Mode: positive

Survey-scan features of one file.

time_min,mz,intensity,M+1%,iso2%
17.34,712.620,3.6e1,-,-
17.34,715.614,3.0e1,-,-
17.34,514.497,2.3e1,-,-
17.35,652.604,8.8e1,-,-
17.35,734.658,5.9e1,-,-
17.35,686.588,5.0e1,-,-
17.35,561.470,4.8e1,-,-
17.35,691.614,4.0e1,-,-
17.35,498.464,2.9e1,-,-
17.35,401.914,2.9e1,-,-
17.36,568.533,8.4e1,-,-
17.36,623.573,7.0e1,-,-
17.36,579.509,6.8e1,-,-
17.36,672.582,6.4e1,-,-
17.36,595.547,6.3e1,-,-
17.36,565.506,5.0e1,-,-
17.36,600.508,4.3e1,-,-
17.36,726.631,2.6e1,-,-
17.36,544.433,2.5e1,-,-
17.36,326.867,2.0e1,-,-
17.37,524.473,5.9e1,-,-
17.37,760.657,4.6e1,-,-
17.37,730.637,4.4e1,-,-
17.37,585.463,3.3e1,-,-
17.37,541.518,2.8e1,-,-
17.37,102.096,2.5e1,-,-
17.38,265.955,8.3e1,-,-
17.38,595.539,7.6e1,-,-
17.38,700.610,5.9e1,-,-
17.38,586.483,4.8e1,-,-
17.38,487.327,3.2e1,-,-
17.38,794.666,2.2e1,-,-
17.39,552.512,7.9e1,-,-
17.39,630.542,7.1e1,-,-
17.39,642.544,6.6e1,-,-
17.39,656.551,6.6e1,-,-
17.39,654.577,5.5e1,-,-
17.39,675.590,5.3e1,-,-
17.39,697.577,3.3e1,-,-
17.39,498.872,3.3e1,-,-
